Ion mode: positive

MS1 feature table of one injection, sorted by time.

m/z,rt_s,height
184.978,466,1.4e1
112.957,466,2.0e1
241.879,468,1.8e1
111.514,468,1.3e1
128.951,468,6.6e1
186.955,468,5.8e1
110.017,469,2.3e1
111.982,470,3.2e1
154.988,470,1.4e1
100.506,471,2.5e1
257.100,471,7.9e1
279.081,471,3.1e1
141.959,472,4.4e1
115.967,473,2.5e1
113.964,474,6.9e1
684.255,475,2.3e1
602.344,476,6.9e1
679.264,476,3.3e1
617.236,476,1.6e1
171.991,476,1.8e1
249.054,477,2.0e1
139.987,477,2.0e1
283.242,478,5.6e1
485.282,478,3.2e1
566.297,478,2.4e1
529.263,478,2.4e1
156.965,478,1.9e1
511.267,479,2.6e1
114.968,479,1.5e1
186.951,482,5.8e1
143.953,482,1.5e1
145.928,483,1.5e1
186.956,483,5.1e1
241.879,483,1.8e1
145.924,483,1.7e1
110.017,484,2.7e1
112.957,484,1.9e1
679.257,484,2.2e1
115.963,485,2.2e1
130.965,485,6.4e1
241.883,486,1.6e1
258.887,487,1.8e1
114.965,487,1.2e1
169.975,487,1.9e1
149.020,489,2.2e1
186.953,490,5.0e1
115.966,490,1.8e1
145.931,490,1.8e1
158.001,491,1.7e1
100.509,491,1.8e1
117.936,491,1.3e1
141.957,492,5.2e1
111.982,493,2.6e1
143.955,494,1.7e1
112.955,495,1.9e1
159.962,496,1.7e1
117.960,496,1.5e1
158.000,497,1.7e1
113.015,497,1.2e1
145.928,498,1.8e1
184.979,498,1.5e1
113.963,499,7.2e1
303.882,499,1.4e1
112.515,499,1.2e1
114.973,500,1.2e1
250.177,501,1.5e1
228.191,501,2.6e1
111.981,503,2.6e1
169.975,503,2.3e1
112.953,503,2.1e1
156.966,504,1.3e1
258.883,504,1.4e1
110.015,505,2.2e1
159.964,505,1.6e1
145.930,506,1.9e1
111.518,507,1.4e1
115.965,508,3.0e1
547.295,508,1.8e1
171.986,508,1.4e1
130.965,509,6.2e1
139.984,510,2.4e1
265.100,511,3.6e1
184.980,513,1.8e1
112.014,516,5.0e1
112.960,516,1.7e1
111.515,517,1.3e1
114.974,517,1.2e1
186.957,518,6.3e1
115.964,519,2.3e1
265.103,520,4.1e1
112.952,520,1.9e1
128.950,521,6.8e1
171.990,521,1.3e1
154.986,522,1.6e1
141.961,523,5.4e1
110.016,524,2.9e1
111.520,524,1.6e1
143.960,525,1.4e1
111.983,527,3.2e1
169.979,530,1.8e1
171.995,530,1.7e1
130.966,530,5.5e1
145.929,531,2.6e1
112.955,532,2.1e1
139.990,532,2.0e1
113.013,532,1.3e1
128.950,534,6.6e1
139.986,535,1.8e1
112.959,535,1.8e1
140.995,535,1.2e1
158.003,536,1.9e1
143.957,538,1.8e1
114.974,539,1.4e1
139.986,539,3.9e1
115.961,540,2.0e1
141.958,541,5.1e1
114.969,542,1.6e1
130.965,543,5.7e1
154.992,543,1.7e1
100.507,544,3.0e1
126.962,544,1.4e1
143.958,545,2.2e1
130.968,546,5.1e1
790.375,547,6.0e1
486.094,547,5.6e1
491.081,547,1.3e1
474.241,547,1.2e1
267.119,547,7.0e1
425.130,547,3.7e1
487.101,547,3.0e1
281.103,547,2.8e1
827.273,547,1.8e1
139.990,547,1.8e1
235.010,547,1.2e1
281.098,548,3.4e1
369.170,548,3.2e1
184.977,548,1.5e1
169.981,548,1.9e1
321.044,548,1.4e1
440.088,548,1.2e1
288.290,549,3.0e1
433.242,550,5.7e1
110.016,550,2.8e1
130.004,550,1.2e1
289.288,550,1.3e1
410.168,551,6.0e1
113.014,551,1.6e1
288.284,552,3.7e1
159.963,553,1.4e1
115.961,553,2.1e1
111.982,554,3.4e1
112.957,554,2.1e1
145.934,555,2.0e1
388.172,556,1.2e1
113.963,556,6.6e1
139.986,556,2.7e1
169.979,557,1.3e1
111.519,560,2.2e1
115.965,561,2.0e1
143.956,563,1.7e1
158.000,564,2.0e1
145.925,566,1.3e1
241.883,567,2.7e1
128.950,568,6.7e1
115.963,568,2.3e1
139.987,569,2.9e1
141.959,570,4.8e1
130.965,571,5.6e1
111.977,572,2.3e1
111.983,572,2.3e1
140.993,574,1.4e1
186.955,575,6.8e1
114.971,576,1.5e1
111.978,579,2.6e1
115.964,579,2.5e1
184.977,579,1.9e1
110.017,580,3.1e1
154.987,582,2.1e1
139.986,582,2.6e1
157.082,583,1.4e1
141.959,583,5.3e1
159.964,583,1.6e1
111.517,585,1.8e1
184.981,585,2.1e1
145.925,585,1.6e1
953.271,586,2.4e1
158.003,586,1.9e1
111.520,587,1.8e1
953.484,587,3.5e1
1179.122,588,2.8e1
139.986,588,2.7e1
944.478,588,2.2e1
115.962,589,2.5e1
241.892,589,1.9e1
957.079,589,1.4e1
1179.628,589,4.9e1
954.886,589,1.8e1
943.483,590,3.3e1
946.896,590,1.8e1
1183.847,590,1.4e1
